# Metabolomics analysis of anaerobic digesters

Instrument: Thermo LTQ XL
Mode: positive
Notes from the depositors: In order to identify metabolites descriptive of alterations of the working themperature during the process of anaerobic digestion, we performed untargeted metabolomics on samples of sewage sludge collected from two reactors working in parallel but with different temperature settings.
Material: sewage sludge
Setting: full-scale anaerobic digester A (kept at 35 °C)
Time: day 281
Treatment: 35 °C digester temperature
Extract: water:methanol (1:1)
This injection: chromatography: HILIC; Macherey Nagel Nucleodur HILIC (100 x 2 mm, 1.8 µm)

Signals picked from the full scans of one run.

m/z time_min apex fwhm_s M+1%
164.102 8.22 1.9e4 13 -
431.774 8.22 1.0e4 11 -
263.178 8.23 1.0e4 26 -
83.060 8.25 9.5e3 6 -
101.073 8.25 8.1e3 13 -
60.044 8.26 3.2e5 4 -
467.300 8.26 2.3e4 11 48
232.173 8.26 1.0e4 10 -
207.159 8.26 9.7e3 53 -
326.068 8.26 9.6e3 6 -
83.060 8.26 9.1e3 39 -
333.042 8.28 7.6e4 28 -
477.765 8.28 1.7e4 9 -
441.737 8.28 8.9e3 14 -
73.076 8.28 8.7e3 19 -
350.068 8.29 4.3e4 27 -
479.276 8.29 1.7e4 72 -
431.272 8.29 1.6e4 9 -
488.230 8.29 1.0e4 9 -
507.328 8.29 9.9e3 29 -
107.055 8.29 9.4e3 13 -
231.170 8.31 1.2e5 14 -
192.141 8.31 4.0e4 10 -
164.121 8.31 9.7e3 10 -
500.830 8.31 8.8e3 8 -
150.094 8.31 7.9e3 7 -
164.098 8.31 7.8e3 11 -
64.015 8.32 3.0e5 10 -
164.117 8.32 1.7e4 13 -
500.280 8.32 7.9e3 14 -
355.023 8.32 7.3e3 22 -
269.100 8.34 7.5e3 12 -
60.044 8.37 3.3e5 12 -
370.998 8.37 1.3e4 28 -
489.815 8.37 1.2e4 16 -
334.045 8.37 8.8e3 17 -
166.114 8.37 8.4e3 36 -
124.087 8.37 7.4e3 43 -
204.994 8.37 7.1e3 10 -
178.125 8.38 2.1e4 39 -
114.091 8.38 1.7e4 28 -
164.079 8.38 1.2e4 26 -
372.346 8.38 9.0e3 19 -
109.076 8.40 2.0e4 36 -
205.097 8.40 1.7e4 9 -
97.076 8.40 9.7e3 31 -
332.217 8.41 1.5e4 27 -
254.157 8.41 9.4e3 14 -
64.015 8.43 3.7e5 6 -
489.313 8.43 2.7e4 7 -
499.778 8.43 1.4e4 23 -
453.285 8.43 1.3e4 23 -
232.173 8.43 7.7e3 12 -
398.002 8.43 7.7e3 4 -
107.055 8.43 7.5e3 14 -
164.117 8.44 1.3e4 15 -
279.158 8.46 1.3e4 55 -
222.004 8.46 1.0e4 24 -
497.311 8.46 1.0e4 6 -
204.994 8.46 8.6e3 16 -
107.055 8.46 7.7e3 18 -
60.044 8.47 3.0e5 4 -
158.012 8.47 2.0e4 35 -
475.298 8.47 1.2e4 14 -
306.263 8.47 9.3e3 83 -
123.089 8.49 1.6e4 14 -
521.790 8.49 1.5e4 14 -
273.030 8.49 7.7e3 26 -
532.255 8.49 7.6e3 11 -
268.097 8.50 2.8e4 5 -
95.060 8.50 7.5e3 6 -
60.044 8.52 3.3e5 5 -
150.094 8.52 8.5e3 10 -
286.106 8.53 1.8e4 23 -
522.292 8.53 7.5e3 10 -
166.086 8.55 1.4e5 11 8
511.326 8.55 2.4e4 15 50
309.098 8.55 8.2e3 25 -
96.921 8.55 8.0e3 8 -
101.070 8.56 2.5e5 5 -
117.113 8.56 1.0e5 18 -
286.107 8.56 2.5e4 26 -
286.120 8.56 2.1e4 27 -
336.191 8.56 9.0e3 7 -
485.762 8.56 8.8e3 14 -
194.625 8.56 7.4e3 44 -
155.087 8.58 1.7e4 8 -
143.048 8.58 1.0e4 28 -
153.089 8.59 6.3e4 6 -
499.373 8.59 1.2e4 14 -
207.159 8.59 1.0e4 16 -
243.287 8.59 9.9e3 38 -
182.031 8.59 9.5e3 23 -
60.044 8.61 3.4e5 13 -
269.101 8.61 7.2e3 14 -
64.015 8.62 3.3e5 9 -
112.895 8.62 2.3e4 11 -
114.091 8.62 1.8e4 16 -
105.042 8.62 1.2e4 31 -
533.339 8.64 1.5e4 7 -
123.093 8.64 1.5e4 16 -
287.116 8.65 1.4e5 49 -
81.987 8.65 2.0e4 7 -
316.222 8.65 1.9e4 17 -
419.276 8.65 1.4e4 32 -
309.098 8.65 1.0e4 10 -
126.021 8.67 2.9e4 26 -
256.973 8.67 8.6e3 10 -
497.311 8.68 1.4e4 11 -
330.042 8.68 1.2e4 23 -
130.097 8.68 8.6e3 16 -
475.300 8.68 8.0e3 5 -
153.032 8.70 1.6e4 29 -
107.055 8.70 8.0e3 5 -
565.817 8.71 1.3e4 14 -
165.109 8.73 7.4e4 5 -
64.015 8.74 3.3e5 4 -
529.788 8.74 8.3e3 12 -
151.096 8.74 7.5e3 18 -
286.108 8.76 2.2e4 11 -
519.324 8.76 1.9e4 9 -
146.094 8.76 1.7e4 18 -
288.116 8.76 1.4e4 30 -
289.112 8.76 1.3e4 7 -
130.108 8.76 1.1e4 5 -
543.805 8.76 9.6e3 9 -
293.127 8.76 8.9e3 15 -
193.142 8.76 8.9e3 13 -
266.156 8.77 1.4e4 33 -
577.365 8.77 1.3e4 7 -
555.353 8.77 1.3e4 19 69
541.336 8.77 1.1e4 12 -
587.830 8.77 1.1e4 17 -
546.399 8.77 8.0e3 9 -
155.154 8.77 7.2e3 20 -
140.001 8.79 1.3e5 50 4
217.154 8.79 3.6e4 7 -
318.202 8.79 1.3e4 9 -
114.091 8.79 1.3e4 17 -
345.169 8.80 8.6e3 19 -
256.964 8.80 7.3e3 19 -
165.109 8.82 7.2e4 18 -
566.319 8.82 7.1e3 5 -
86.096 8.83 2.2e4 5 -
551.801 8.83 9.2e3 7 -
59.063 8.83 7.3e3 5 -
60.055 8.85 2.0e4 10 -
204.141 8.86 1.5e4 22 -
577.867 8.86 1.3e4 9 -
325.072 8.88 1.9e4 49 -
507.327 8.88 1.1e4 20 -
599.879 8.88 1.0e4 10 -
373.244 8.88 1.0e4 22 -
146.094 8.89 1.3e4 6 -
235.074 8.91 5.4e4 68 -
541.838 8.91 8.7e3 4 -
237.123 8.91 8.1e3 14 -
158.996 8.92 4.4e4 27 -
398.002 8.92 1.2e4 24 -
124.086 8.92 9.7e3 12 -
268.098 8.94 1.7e4 5 -
112.895 8.94 1.7e4 11 -
237.979 8.94 7.6e3 5 -
309.098 8.95 1.2e4 13 -
181.028 8.97 1.7e5 25 6
302.207 8.97 2.2e4 25 -
286.105 8.97 2.1e4 19 -
609.844 8.97 9.6e3 12 -
139.049 8.97 9.2e3 13 -
60.044 8.98 3.5e5 21 -
140.001 8.98 1.9e5 14 -
233.149 8.98 4.6e4 13 -
96.921 8.98 1.5e4 22 -
599.379 8.98 1.0e4 18 -
163.968 8.98 9.9e3 44 -
60.349 8.98 9.4e3 79 -
288.191 8.98 8.9e3 24 -
95.060 8.98 8.7e3 10 -
286.121 9.01 1.9e4 26 -
254.156 9.01 9.0e3 32 -
104.992 9.03 2.8e4 33 -
105.042 9.03 1.4e4 13 -
83.060 9.03 7.3e3 5 -
64.015 9.04 4.2e5 10 -
86.096 9.04 2.4e4 24 -
309.097 9.04 1.1e4 18 -
98.975 9.04 1.0e4 20 -
81.044 9.04 8.0e3 36 -
140.001 9.06 1.7e5 5 -
325.072 9.06 2.2e4 10 -
155.087 9.06 2.1e4 9 -
256.973 9.06 1.3e4 12 -
247.166 9.06 1.1e4 22 -
158.985 9.06 1.0e4 28 -
104.107 9.06 1.0e4 30 -
234.153 9.06 9.1e3 13 -
177.142 9.06 8.0e3 13 -
480.279 9.06 7.9e3 18 -
122.964 9.06 7.3e3 15 -
162.148 9.07 9.1e3 9 -
